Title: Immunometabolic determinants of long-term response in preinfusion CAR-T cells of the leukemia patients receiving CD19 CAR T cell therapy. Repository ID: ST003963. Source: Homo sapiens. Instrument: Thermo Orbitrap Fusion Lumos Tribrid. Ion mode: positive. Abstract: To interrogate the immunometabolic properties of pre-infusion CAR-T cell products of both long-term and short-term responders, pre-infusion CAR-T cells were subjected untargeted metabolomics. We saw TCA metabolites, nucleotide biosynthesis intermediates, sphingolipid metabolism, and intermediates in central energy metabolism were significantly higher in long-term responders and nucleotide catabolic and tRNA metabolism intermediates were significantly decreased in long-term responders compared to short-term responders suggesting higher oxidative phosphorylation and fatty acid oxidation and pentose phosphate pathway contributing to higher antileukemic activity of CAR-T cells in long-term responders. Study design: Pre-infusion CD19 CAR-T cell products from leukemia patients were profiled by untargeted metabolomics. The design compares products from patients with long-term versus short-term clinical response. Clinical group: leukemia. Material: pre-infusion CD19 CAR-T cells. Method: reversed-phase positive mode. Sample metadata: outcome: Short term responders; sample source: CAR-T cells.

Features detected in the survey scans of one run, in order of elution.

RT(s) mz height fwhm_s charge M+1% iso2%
853 135.9453 5.6e5 9 - - -
853 132.0655 3.5e5 80 - - -
854 113.1073 5.9e5 12 - - -
855 137.1324 8.2e5 4 - - -
855 129.0658 4.7e5 91 - - -
855 137.0709 1.8e5 26 - - -
857 135.9452 4.9e5 2 - - -
860 125.9862 6.1e5 35 - - -
861 124.0393 5.3e5 13 - - -
861 158.0812 1.6e5 133 - - -
862 130.0498 5.0e5 2 - - -
862 165.0658 1.6e5 124 - - -
863 170.0811 4.0e5 133 - - -
863 138.0549 2.3e5 124 - - -
863 113.9636 1.3e6 10 - - -
863 135.9453 6.0e5 8 - - -
863 114.0549 4.4e5 4 - - -
863 122.0193 2.3e5 104 - - -
865 130.0498 5.8e5 9 - - -
865 129.0658 5.1e5 16 - - -
865 113.0345 6.0e5 9 - - -
866 137.1324 8.5e5 8 - - -
866 125.0363 5.1e5 9 - - -
866 128.9507 5.4e5 24 - - -
867 113.0345 6.3e5 4 - - -
867 113.1072 5.7e5 4 - - -
869 126.1365 1.9e5 135 - - -
869 224.0682 1.5e5 8 - - -
870 113.9636 1.2e6 3 - - -
870 113.1072 5.7e5 6 - - -
870 143.0339 2.1e5 86 - - -
870 159.0652 1.8e5 72 - - -
870 355.0603 2.6e5 4 - - -
870 178.2830 2.4e5 5 - - -
872 389.1118 6.4e5 115 - - -
872 124.0393 6.1e5 34 - - -
872 114.0549 4.8e5 27 - - -
872 155.0703 1.9e5 109 - - -
872 137.1324 8.3e5 3 - - -
872 131.0523 3.1e5 8 - - -
